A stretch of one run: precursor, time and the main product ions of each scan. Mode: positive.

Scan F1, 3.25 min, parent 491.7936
[89.059, 999];
[124.082, 250];
[133.067, 174];
[133.087, 763];
[144.081, 176];
[166.087, 394];
[177.110, 179];
[188.103, 486];
[210.111, 174];
[221.133, 230];
[232.129, 357];
[233.076, 253];
[261.135, 164];
[475.239, 354];
[480.806, 211];
[483.277, 367];
[483.784, 263];
[491.792, 459]

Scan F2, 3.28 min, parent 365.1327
[98.981, 14];
[109.075, 14];
[148.117, 15];
[165.133, 15];
[197.013, 33];
[206.115, 14];
[233.161, 17];
[235.094, 15];
[245.138, 16];
[246.000, 15];
[251.123, 21];
[265.110, 22];
[293.138, 24];
[323.945, 15];
[327.112, 17];
[349.206, 20];
[357.711, 16];
[365.134, 999]

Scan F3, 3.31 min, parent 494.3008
[84.081, 22];
[89.058, 54];
[111.073, 23];
[124.082, 50];
[128.071, 118];
[133.087, 169];
[147.118, 27];
[156.102, 31];
[177.112, 65];
[180.104, 44];
[197.014, 23];
[299.242, 22];
[367.158, 33];
[474.356, 999];
[475.284, 22];
[475.363, 274];
[476.363, 79];
[492.242, 22]

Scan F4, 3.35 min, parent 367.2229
[124.084, 41];
[126.091, 56];
[138.090, 68];
[149.095, 49];
[184.133, 263];
[215.028, 47];
[254.196, 38];
[278.105, 39];
[282.078, 55];
[289.098, 38];
[303.172, 38];
[312.130, 44];
[321.185, 35];
[341.703, 37];
[349.206, 65];
[364.861, 55];
[365.134, 999];
[365.190, 131]

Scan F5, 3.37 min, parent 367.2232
[126.093, 37];
[136.073, 32];
[138.091, 31];
[154.123, 56];
[156.099, 69];
[184.098, 47];
[184.132, 673];
[185.140, 31];
[186.144, 28];
[197.017, 31];
[243.101, 38];
[251.126, 45];
[346.987, 29];
[349.212, 80];
[365.136, 999];
[365.184, 83];
[365.219, 43];
[367.218, 427]

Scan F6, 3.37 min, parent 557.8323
[89.058, 310];
[133.085, 999];
[177.114, 459];
[180.103, 165];
[210.114, 286];
[221.135, 219];
[232.136, 203];
[305.180, 189];
[337.105, 165];
[365.132, 151];
[538.331, 175];
[547.350, 224];
[547.854, 162];
[549.322, 999];
[549.815, 370];
[550.316, 219];
[555.185, 281];
[556.206, 292]

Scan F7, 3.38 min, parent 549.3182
[87.045, 34];
[89.060, 173];
[102.070, 40];
[133.085, 139];
[166.092, 52];
[177.108, 42];
[180.098, 28];
[188.101, 40];
[199.096, 24];
[210.113, 47];
[221.139, 66];
[232.134, 47];
[233.079, 215];
[254.145, 27];
[337.104, 999];
[338.105, 218];
[451.157, 30];
[547.259, 24]

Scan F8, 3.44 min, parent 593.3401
[89.059, 501];
[124.080, 129];
[133.086, 582];
[166.087, 218];
[177.112, 386];
[188.104, 228];
[221.140, 140];
[275.146, 105];
[285.160, 91];
[343.168, 238];
[344.171, 197];
[345.183, 369];
[466.233, 162];
[468.246, 548];
[469.253, 178];
[470.267, 225];
[591.315, 340];
[593.332, 999]

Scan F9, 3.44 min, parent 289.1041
[82.064, 66];
[83.088, 57];
[119.083, 83];
[152.044, 63];
[165.023, 61];
[191.090, 70];
[192.098, 68];
[221.096, 68];
[229.070, 61];
[231.067, 66];
[232.064, 102];
[243.170, 70];
[249.102, 66];
[270.179, 63];
[271.149, 66];
[279.104, 70];
[287.127, 68];
[289.106, 999]

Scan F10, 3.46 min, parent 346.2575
[106.034, 215];
[155.107, 191];
[163.057, 134];
[177.137, 115];
[210.114, 129];
[213.102, 115];
[227.083, 118];
[229.132, 252];
[232.161, 126];
[252.982, 118];
[257.131, 193];
[258.114, 124];
[285.127, 212];
[291.200, 134];
[303.136, 494];
[327.169, 118];
[331.186, 153];
[346.262, 999]

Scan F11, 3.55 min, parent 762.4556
[128.069, 31];
[161.130, 34];
[163.082, 31];
[180.099, 35];
[223.131, 31];
[233.091, 32];
[235.148, 31];
[301.155, 40];
[392.266, 35];
[407.212, 31];
[430.331, 999];
[431.336, 277];
[448.344, 225];
[449.346, 81];
[565.858, 30];
[610.883, 28];
[648.569, 37];
[734.690, 31]

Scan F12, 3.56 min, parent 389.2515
[113.093, 21];
[134.099, 31];
[149.022, 22];
[153.055, 27];
[167.073, 21];
[192.138, 20];
[205.067, 24];
[274.047, 21];
[282.084, 22];
[298.161, 22];
[302.167, 23];
[322.017, 29];
[331.198, 25];
[335.239, 21];
[336.221, 22];
[348.125, 23];
[387.229, 27];
[389.251, 999]

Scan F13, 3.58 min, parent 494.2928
[138.030, 59];
[145.102, 53];
[147.087, 62];
[157.093, 46];
[169.123, 56];
[188.106, 46];
[299.097, 54];
[370.133, 71];
[396.325, 838];
[397.331, 246];
[414.336, 916];
[415.336, 218];
[416.358, 69];
[474.348, 71];
[475.322, 69];
[475.355, 50];
[491.262, 103];
[494.296, 999]

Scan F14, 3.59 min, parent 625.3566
[271.130, 85];
[273.164, 94];
[301.154, 386];
[302.159, 104];
[303.173, 151];
[311.154, 91];
[343.165, 335];
[344.172, 369];
[422.205, 105];
[466.228, 95];
[468.250, 767];
[469.252, 387];
[470.265, 118];
[593.332, 999];
[594.332, 249];
[622.033, 180];
[623.343, 119];
[625.354, 623]

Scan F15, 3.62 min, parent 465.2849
[85.063, 93];
[99.079, 94];
[111.079, 95];
[119.086, 106];
[133.102, 111];
[171.116, 117];
[185.135, 104];
[215.141, 108];
[219.141, 121];
[253.140, 91];
[343.190, 108];
[389.231, 365];
[411.255, 427];
[429.260, 544];
[430.267, 292];
[447.280, 340];
[463.269, 182];
[465.286, 999]

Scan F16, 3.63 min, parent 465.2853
[93.073, 134];
[107.085, 158];
[111.080, 288];
[180.100, 167];
[183.117, 186];
[187.106, 141];
[207.138, 189];
[224.114, 137];
[249.138, 132];
[289.095, 139];
[332.207, 134];
[389.237, 139];
[418.266, 203];
[429.268, 261];
[444.308, 137];
[447.278, 240];
[463.241, 186];
[465.288, 999]

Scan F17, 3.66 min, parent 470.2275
[126.093, 40];
[149.047, 42];
[162.088, 50];
[180.097, 60];
[213.103, 57];
[233.080, 58];
[261.109, 99];
[266.118, 40];
[269.105, 40];
[299.143, 58];
[345.143, 999];
[346.145, 314];
[413.263, 42];
[452.241, 47];
[467.266, 58];
[468.251, 52];
[468.317, 60];
[470.226, 247]

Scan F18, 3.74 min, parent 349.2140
[123.116, 80];
[126.090, 67];
[136.075, 143];
[196.095, 633];
[198.027, 67];
[201.121, 61];
[224.128, 999];
[225.130, 73];
[251.125, 67];
[257.120, 53];
[273.144, 55];
[291.102, 56];
[302.184, 90];
[316.135, 73];
[322.712, 53];
[332.173, 55];
[333.296, 68];
[347.179, 88]

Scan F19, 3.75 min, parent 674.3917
[163.076, 58];
[248.088, 51];
[257.127, 92];
[285.185, 50];
[291.176, 57];
[329.101, 65];
[337.099, 150];
[343.165, 76];
[365.138, 304];
[401.096, 53];
[423.217, 83];
[424.220, 172];
[465.177, 80];
[549.309, 245];
[550.304, 67];
[634.375, 52];
[672.383, 112];
[674.393, 999]

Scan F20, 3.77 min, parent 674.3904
[163.072, 41];
[164.084, 41];
[245.096, 41];
[303.178, 57];
[305.186, 69];
[315.120, 48];
[336.197, 53];
[337.103, 152];
[365.140, 328];
[423.209, 50];
[424.220, 208];
[428.675, 46];
[431.245, 38];
[549.303, 220];
[672.301, 58];
[672.364, 59];
[672.471, 44];
[674.395, 999]

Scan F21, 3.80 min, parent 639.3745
[168.096, 118];
[180.098, 183];
[211.122, 107];
[301.117, 102];
[301.159, 198];
[329.146, 139];
[335.194, 107];
[344.169, 416];
[345.179, 142];
[399.081, 133];
[403.179, 129];
[467.237, 116];
[468.248, 999];
[469.251, 334];
[593.328, 646];
[594.338, 347];
[595.342, 113];
[639.382, 615]

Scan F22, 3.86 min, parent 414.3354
[89.059, 97];
[95.086, 88];
[126.090, 122];
[149.062, 233];
[163.090, 90];
[166.078, 90];
[209.105, 82];
[233.075, 94];
[274.108, 78];
[293.101, 149];
[305.075, 84];
[307.167, 84];
[359.221, 90];
[379.240, 101];
[394.267, 109];
[412.188, 118];
[412.296, 170];
[414.338, 999]

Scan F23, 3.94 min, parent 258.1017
[105.034, 420];
[106.037, 109];
[117.002, 55];
[160.989, 81];
[163.073, 181];
[164.081, 117];
[165.075, 101];
[179.000, 183];
[197.011, 599];
[197.087, 168];
[206.088, 126];
[209.067, 95];
[215.024, 797];
[216.023, 83];
[231.151, 77];
[233.034, 53];
[240.135, 69];
[258.103, 999]

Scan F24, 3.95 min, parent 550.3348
[162.075, 144];
[261.105, 193];
[295.086, 232];
[299.177, 687];
[300.185, 718];
[301.190, 618];
[302.190, 140];
[313.096, 169];
[331.062, 339];
[333.060, 237];
[388.286, 510];
[389.291, 132];
[426.275, 770];
[427.278, 224];
[515.208, 150];
[516.202, 150];
[533.307, 150];
[550.338, 999]

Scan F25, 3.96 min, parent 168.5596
[95.045, 36];
[105.033, 999];
[105.071, 28];
[106.035, 95];
[112.991, 137];
[114.998, 31];
[120.979, 29];
[121.101, 34];
[133.018, 180];
[135.056, 41];
[136.020, 36];
[148.048, 118];
[149.010, 64];
[157.020, 46];
[157.050, 242];
[164.077, 47];
[165.041, 69];
[166.057, 435]

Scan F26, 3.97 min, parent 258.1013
[105.033, 217];
[106.036, 33];
[117.090, 49];
[118.094, 57];
[145.070, 35];
[160.991, 58];
[163.074, 218];
[164.078, 171];
[179.001, 185];
[191.059, 36];
[197.012, 320];
[197.084, 264];
[198.016, 41];
[206.088, 163];
[209.067, 45];
[215.023, 578];
[240.131, 39];
[258.102, 999]

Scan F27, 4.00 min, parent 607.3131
[133.088, 297];
[180.102, 860];
[261.106, 282];
[262.111, 364];
[287.115, 377];
[301.153, 863];
[302.155, 264];
[303.164, 351];
[351.185, 261];
[365.133, 725];
[366.144, 674];
[367.140, 302];
[369.191, 302];
[387.203, 999];
[464.220, 538];
[465.220, 302];
[589.301, 471];
[607.319, 925]

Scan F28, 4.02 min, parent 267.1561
[83.084, 36];
[113.054, 33];
[121.103, 39];
[165.136, 35];
[178.092, 31];
[181.058, 36];
[182.975, 33];
[200.090, 42];
[202.986, 38];
[203.086, 31];
[205.011, 40];
[208.137, 31];
[210.045, 33];
[250.153, 35];
[251.095, 42];
[253.018, 49];
[257.042, 36];
[267.159, 999]

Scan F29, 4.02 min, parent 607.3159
[180.102, 299];
[261.108, 249];
[287.116, 377];
[299.135, 245];
[301.155, 999];
[351.198, 180];
[352.194, 189];
[365.138, 301];
[366.141, 658];
[369.199, 568];
[387.204, 898];
[388.211, 191];
[464.218, 211];
[465.223, 249];
[507.225, 395];
[589.293, 249];
[605.288, 294];
[607.314, 790]

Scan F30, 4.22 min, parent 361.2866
[105.031, 517];
[126.097, 112];
[128.062, 99];
[135.081, 99];
[163.075, 999];
[164.079, 129];
[185.096, 104];
[189.136, 124];
[193.085, 109];
[205.118, 117];
[221.196, 85];
[290.221, 114];
[324.284, 97];
[341.315, 109];
[343.224, 97];
[344.258, 234];
[359.237, 104];
[361.287, 490]

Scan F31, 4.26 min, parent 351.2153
[97.066, 63];
[106.041, 61];
[111.049, 77];
[116.899, 79];
[117.077, 59];
[149.016, 71];
[151.097, 75];
[197.134, 63];
[207.069, 69];
[233.149, 63];
[236.150, 93];
[244.102, 69];
[278.208, 61];
[302.160, 67];
[331.243, 75];
[339.176, 61];
[349.197, 177];
[351.212, 999]

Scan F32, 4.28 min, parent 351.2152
[83.053, 78];
[95.076, 78];
[109.045, 81];
[112.073, 76];
[153.095, 93];
[155.108, 66];
[176.157, 100];
[224.131, 81];
[267.050, 78];
[284.042, 76];
[292.180, 71];
[296.101, 68];
[317.166, 68];
[321.161, 88];
[331.235, 73];
[335.186, 71];
[349.198, 264];
[351.213, 999]

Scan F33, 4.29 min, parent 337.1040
[197.009, 5];
[226.156, 39];
[337.105, 999]

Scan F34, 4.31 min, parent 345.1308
[85.056, 45];
[91.051, 41];
[95.050, 47];
[95.084, 53];
[105.033, 356];
[107.085, 48];
[135.045, 105];
[149.059, 193];
[163.075, 999];
[164.082, 183];
[179.069, 238];
[217.092, 45];
[227.115, 48];
[239.106, 40];
[291.177, 41];
[309.216, 73];
[343.208, 50];
[345.134, 598]

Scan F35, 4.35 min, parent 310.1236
[100.021, 389];
[101.022, 59];
[116.018, 282];
[117.015, 68];
[118.033, 452];
[119.034, 42];
[166.957, 999];
[167.958, 48];
[184.964, 161];
[198.002, 88];
[221.146, 52];
[223.017, 194];
[224.024, 46];
[254.058, 219];
[279.084, 62];
[291.190, 64];
[293.206, 96];
[310.123, 323]

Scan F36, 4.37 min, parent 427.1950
[105.033, 288];
[117.096, 119];
[118.074, 142];
[149.059, 999];
[159.065, 224];
[161.096, 115];
[163.076, 159];
[189.117, 119];
[261.120, 176];
[351.151, 308];
[393.266, 180];
[397.242, 176];
[406.277, 142];
[409.259, 190];
[425.122, 139];
[425.220, 142];
[425.243, 224];
[427.197, 173]

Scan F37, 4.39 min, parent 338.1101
[125.097, 32];
[126.091, 32];
[153.093, 35];
[156.065, 27];
[169.143, 30];
[182.074, 28];
[197.007, 30];
[205.159, 31];
[209.124, 29];
[226.154, 95];
[234.104, 46];
[282.077, 28];
[294.198, 28];
[307.692, 28];
[334.286, 33];
[336.188, 34];
[336.223, 54];
[338.107, 999]

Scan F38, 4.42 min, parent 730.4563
[277.112, 80];
[313.196, 100];
[337.103, 76];
[343.160, 82];
[347.241, 95];
[420.262, 80];
[434.073, 87];
[441.231, 71];
[478.264, 117];
[480.285, 404];
[554.278, 68];
[604.359, 69];
[605.369, 142];
[606.368, 130];
[619.493, 77];
[727.438, 85];
[728.449, 167];
[730.453, 999]

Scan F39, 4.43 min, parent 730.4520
[168.097, 80];
[180.104, 85];
[190.094, 66];
[191.111, 95];
[203.105, 79];
[313.141, 65];
[313.193, 221];
[405.246, 93];
[420.259, 65];
[429.215, 63];
[438.227, 88];
[480.284, 367];
[481.284, 120];
[487.340, 76];
[605.365, 350];
[606.365, 112];
[728.439, 167];
[730.450, 999]

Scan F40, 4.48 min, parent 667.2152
[131.085, 22];
[133.098, 39];
[185.133, 23];
[309.178, 25];
[331.115, 29];
[335.168, 22];
[337.105, 674];
[338.103, 51];
[339.108, 22];
[339.180, 28];
[351.176, 23];
[351.210, 25];
[353.018, 26];
[353.100, 999];
[354.101, 210];
[355.108, 46];
[365.131, 21];
[665.437, 34]

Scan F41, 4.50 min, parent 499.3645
[99.048, 223];
[112.086, 545];
[131.089, 107];
[143.088, 142];
[149.095, 113];
[159.077, 126];
[245.078, 110];
[261.041, 110];
[261.110, 991];
[262.112, 201];
[296.117, 134];
[304.115, 113];
[479.305, 129];
[481.292, 121];
[493.715, 137];
[497.277, 191];
[497.312, 115];
[499.368, 999]

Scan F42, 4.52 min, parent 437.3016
[110.036, 123];
[125.096, 164];
[138.126, 176];
[144.082, 129];
[179.154, 117];
[185.134, 164];
[204.176, 302];
[267.160, 120];
[267.207, 495];
[268.209, 117];
[276.193, 249];
[277.200, 123];
[282.089, 144];
[321.215, 302];
[339.231, 261];
[435.229, 237];
[435.268, 999];
[437.299, 732]

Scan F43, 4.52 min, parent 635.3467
[168.102, 148];
[227.117, 136];
[247.090, 133];
[299.134, 207];
[301.155, 198];
[333.184, 241];
[421.232, 136];
[448.152, 136];
[465.227, 597];
[519.227, 145];
[583.161, 139];
[589.302, 999];
[590.301, 418];
[598.066, 139];
[626.787, 142];
[633.326, 285];
[633.362, 350];
[633.414, 207]

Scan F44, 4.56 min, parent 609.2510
[143.085, 126];
[144.096, 73];
[169.099, 60];
[179.002, 76];
[261.109, 72];
[269.152, 59];
[293.171, 80];
[293.210, 72];
[337.101, 102];
[369.159, 62];
[449.148, 63];
[489.206, 63];
[515.656, 69];
[549.229, 263];
[591.331, 82];
[607.331, 101];
[607.398, 170];
[609.255, 999]

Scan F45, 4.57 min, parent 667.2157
[117.070, 43];
[227.140, 65];
[287.161, 115];
[335.179, 68];
[336.191, 43];
[337.104, 999];
[338.107, 103];
[339.110, 75];
[351.211, 60];
[353.100, 810];
[354.105, 297];
[355.101, 92];
[429.180, 42];
[489.210, 53];
[549.242, 87];
[550.240, 67];
[609.253, 233];
[610.255, 50]

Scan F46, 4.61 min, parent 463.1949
[145.092, 46];
[183.102, 50];
[212.126, 47];
[227.135, 43];
[252.066, 51];
[253.194, 74];
[255.099, 45];
[255.822, 60];
[283.169, 43];
[289.128, 51];
[396.668, 58];
[397.174, 46];
[421.303, 50];
[445.293, 50];
[461.215, 51];
[461.283, 110];
[461.329, 83];
[463.194, 999]

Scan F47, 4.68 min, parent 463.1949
[109.107, 31];
[143.107, 38];
[149.061, 29];
[157.094, 29];
[175.116, 43];
[209.102, 33];
[218.094, 28];
[261.110, 53];
[265.086, 27];
[290.010, 27];
[295.163, 32];
[347.104, 78];
[385.330, 25];
[391.249, 38];
[443.257, 36];
[461.249, 32];
[461.294, 63];
[463.193, 999]

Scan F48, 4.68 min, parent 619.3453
[135.120, 130];
[148.073, 353];
[202.084, 646];
[233.082, 164];
[285.072, 107];
[307.188, 107];
[315.171, 999];
[316.167, 161];
[327.161, 356];
[328.168, 215];
[337.104, 378];
[397.214, 130];
[583.297, 113];
[616.343, 144];
[617.313, 164];
[617.372, 113];
[617.422, 133];
[619.352, 861]

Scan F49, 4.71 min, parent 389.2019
[121.101, 75];
[153.996, 76];
[182.028, 120];
[210.065, 216];
[213.163, 84];
[217.160, 74];
[219.050, 154];
[238.095, 385];
[239.176, 74];
[247.104, 99];
[266.128, 999];
[267.126, 87];
[307.004, 127];
[353.240, 92];
[355.268, 91];
[363.061, 114];
[371.259, 170];
[372.261, 114]

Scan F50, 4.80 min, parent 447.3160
[133.102, 140];
[167.083, 137];
[263.164, 125];
[271.201, 155];
[293.189, 182];
[347.722, 137];
[393.264, 131];
[395.297, 128];
[411.292, 228];
[412.308, 152];
[413.308, 501];
[429.302, 999];
[430.305, 188];
[431.275, 140];
[431.318, 243];
[444.326, 146];
[445.252, 267];
[447.317, 696]

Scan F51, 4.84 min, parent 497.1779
[81.071, 136];
[99.041, 141];
[131.088, 75];
[137.139, 69];
[163.072, 84];
[261.112, 320];
[333.249, 74];
[381.084, 69];
[421.151, 82];
[459.323, 82];
[461.336, 90];
[463.369, 84];
[477.327, 90];
[494.341, 114];
[495.202, 117];
[495.281, 74];
[495.337, 99];
[497.181, 999]

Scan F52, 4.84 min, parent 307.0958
[121.025, 71];
[123.082, 61];
[127.084, 75];
[130.063, 82];
[134.087, 78];
[145.055, 89];
[161.060, 66];
[186.029, 82];
[190.145, 66];
[203.115, 63];
[217.077, 132];
[218.089, 71];
[288.230, 63];
[296.987, 71];
[297.160, 75];
[305.147, 96];
[305.213, 68];
[307.094, 999]

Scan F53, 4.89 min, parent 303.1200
[81.068, 70];
[86.096, 87];
[98.982, 70];
[126.063, 72];
[126.090, 125];
[127.039, 78];
[136.051, 75];
[141.085, 81];
[149.061, 159];
[185.102, 104];
[192.112, 98];
[201.109, 142];
[206.057, 75];
[236.843, 93];
[268.982, 101];
[292.173, 96];
[301.103, 107];
[303.120, 999]

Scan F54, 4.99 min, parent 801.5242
[411.251, 999];
[412.254, 257];
[413.265, 180];
[414.268, 40];
[799.510, 50];
[801.526, 27]

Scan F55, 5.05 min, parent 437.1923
[109.102, 27];
[119.088, 39];
[120.079, 33];
[136.088, 29];
[161.095, 32];
[173.097, 26];
[255.211, 27];
[280.253, 27];
[291.133, 29];
[303.124, 36];
[319.149, 27];
[319.200, 27];
[364.112, 28];
[368.007, 36];
[371.215, 38];
[386.183, 27];
[435.266, 200];
[437.192, 999]

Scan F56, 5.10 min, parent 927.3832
[203.052, 33];
[219.120, 62];
[305.186, 66];
[365.207, 39];
[437.195, 51];
[508.239, 36];
[567.257, 50];
[687.308, 44];
[748.336, 42];
[790.998, 50];
[807.339, 78];
[867.364, 208];
[868.369, 165];
[869.366, 33];
[923.015, 318];
[924.022, 51];
[925.002, 35];
[927.386, 999]

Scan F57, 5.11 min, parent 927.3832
[155.087, 26];
[157.095, 33];
[167.086, 49];
[193.100, 25];
[199.111, 27];
[209.129, 26];
[305.188, 69];
[507.240, 32];
[627.278, 36];
[747.312, 55];
[749.324, 30];
[807.343, 57];
[867.359, 224];
[868.358, 84];
[869.361, 47];
[923.010, 231];
[924.016, 43];
[927.385, 999]

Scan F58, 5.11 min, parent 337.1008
[87.043, 6];
[101.051, 6];
[105.032, 5];
[135.116, 6];
[149.060, 8];
[180.835, 8];
[194.132, 6];
[243.123, 6];
[265.016, 5];
[293.725, 6];
[335.185, 13];
[335.222, 152];
[337.104, 999]

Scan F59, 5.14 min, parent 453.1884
[79.055, 55];
[105.031, 63];
[107.084, 56];
[109.093, 78];
[142.947, 47];
[144.093, 45];
[149.098, 70];
[161.139, 44];
[167.114, 47];
[215.143, 58];
[243.172, 60];
[258.093, 52];
[273.200, 60];
[413.266, 75];
[419.337, 49];
[450.338, 59];
[451.257, 70];
[453.190, 999]

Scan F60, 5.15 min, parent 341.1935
[101.058, 35];
[105.014, 44];
[105.031, 184];
[105.050, 48];
[149.061, 60];
[163.075, 462];
[164.079, 46];
[189.091, 32];
[199.145, 38];
[242.080, 37];
[285.130, 48];
[300.238, 35];
[304.169, 35];
[321.151, 35];
[322.243, 38];
[339.106, 132];
[339.243, 41];
[341.193, 999]

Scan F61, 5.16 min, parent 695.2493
[145.108, 24];
[205.124, 26];
[261.113, 34];
[337.104, 233];
[337.279, 30];
[338.105, 66];
[339.110, 28];
[341.188, 39];
[379.283, 43];
[381.130, 999];
[382.133, 289];
[395.156, 30];
[470.295, 30];
[529.614, 25];
[622.411, 32];
[628.297, 30];
[688.010, 26];
[693.445, 67]

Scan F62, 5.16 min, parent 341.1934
[93.071, 19];
[105.035, 105];
[121.101, 23];
[133.101, 21];
[159.115, 17];
[163.074, 446];
[166.173, 17];
[243.130, 18];
[269.137, 25];
[273.136, 24];
[285.128, 36];
[307.081, 24];
[307.240, 23];
[332.212, 21];
[337.104, 18];
[339.108, 99];
[339.179, 50];
[341.195, 999]

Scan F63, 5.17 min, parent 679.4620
[125.084, 30];
[321.110, 33];
[335.218, 58];
[337.105, 428];
[337.236, 31];
[338.109, 87];
[340.996, 31];
[341.180, 32];
[363.123, 30];
[365.087, 43];
[365.135, 999];
[366.140, 294];
[367.131, 48];
[367.216, 40];
[676.376, 32];
[676.437, 37];
[677.420, 52];
[679.463, 927]

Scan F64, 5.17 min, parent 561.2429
[177.090, 86];
[187.055, 242];
[261.126, 84];
[309.128, 86];
[323.234, 96];
[338.107, 109];
[345.227, 84];
[381.177, 117];
[431.259, 82];
[443.215, 84];
[468.256, 148];
[501.225, 311];
[502.237, 230];
[541.349, 88];
[558.333, 100];
[559.323, 236];
[559.380, 138];
[561.244, 999]

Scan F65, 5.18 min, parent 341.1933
[79.054, 48];
[95.056, 67];
[98.068, 38];
[105.032, 87];
[106.045, 42];
[107.088, 36];
[125.100, 38];
[137.135, 49];
[153.111, 36];
[163.076, 903];
[191.181, 72];
[209.140, 38];
[227.030, 51];
[285.138, 112];
[323.288, 41];
[339.123, 104];
[339.307, 39];
[341.192, 999]

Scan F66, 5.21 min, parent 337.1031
[117.091, 6];
[247.161, 6];
[335.219, 127];
[337.104, 999]

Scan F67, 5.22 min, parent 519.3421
[141.065, 453];
[184.073, 63];
[189.148, 59];
[237.104, 73];
[249.193, 109];
[257.134, 51];
[315.193, 55];
[345.195, 60];
[398.088, 55];
[417.314, 84];
[487.309, 78];
[501.325, 71];
[503.338, 79];
[516.349, 57];
[517.272, 95];
[517.314, 246];
[517.379, 366];
[519.341, 999]

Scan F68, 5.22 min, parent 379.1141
[105.036, 90];
[125.096, 90];
[135.077, 93];
[149.058, 152];
[157.109, 103];
[163.076, 137];
[177.133, 90];
[189.152, 125];
[205.092, 118];
[208.107, 109];
[221.082, 115];
[229.076, 93];
[243.104, 134];
[257.080, 90];
[292.087, 137];
[360.298, 90];
[377.227, 205];
[379.112, 999]

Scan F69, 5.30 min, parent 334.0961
[105.033, 126];
[149.059, 999];
[150.063, 140];
[197.012, 26];
[215.023, 28];
[334.097, 181]

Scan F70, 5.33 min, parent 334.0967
[105.034, 111];
[149.059, 999];
[150.063, 139];
[215.023, 29];
[334.097, 263]

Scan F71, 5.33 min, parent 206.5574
[77.037, 65];
[93.069, 37];
[105.033, 999];
[105.076, 48];
[106.042, 103];
[149.088, 37];
[150.990, 62];
[160.994, 101];
[165.111, 56];
[179.001, 268];
[180.003, 42];
[186.110, 41];
[190.164, 42];
[191.135, 65];
[195.047, 134];
[195.126, 52];
[197.010, 124];
[204.060, 70]

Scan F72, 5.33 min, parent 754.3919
[149.061, 199];
[150.062, 36];
[216.062, 23];
[268.261, 64];
[299.258, 579];
[300.262, 99];
[337.105, 119];
[338.107, 28];
[379.216, 23];
[383.332, 23];
[422.267, 75];
[440.277, 999];
[441.151, 23];
[441.209, 455];
[441.283, 109];
[442.210, 48];
[442.295, 34];
[443.217, 27]

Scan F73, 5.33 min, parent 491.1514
[105.034, 65];
[149.060, 182];
[179.001, 35];
[197.012, 53];
[215.023, 65];
[334.097, 999];
[335.099, 85];
[336.095, 33];
[371.081, 31];
[389.090, 28];
[475.107, 87];
[476.114, 22]

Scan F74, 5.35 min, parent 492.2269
[105.034, 91];
[149.059, 175];
[150.063, 24];
[160.991, 27];
[179.001, 38];
[197.012, 70];
[215.023, 47];
[267.054, 21];
[285.067, 23];
[334.096, 999];
[335.100, 90];
[336.095, 22];
[371.080, 37];
[389.089, 22];
[475.105, 66];
[476.112, 22]

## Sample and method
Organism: Homo sapiens
MS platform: maXis
Study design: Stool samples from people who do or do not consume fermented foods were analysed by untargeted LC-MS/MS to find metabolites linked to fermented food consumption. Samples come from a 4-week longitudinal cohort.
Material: feces
Project: Danone fermentation study
MassIVE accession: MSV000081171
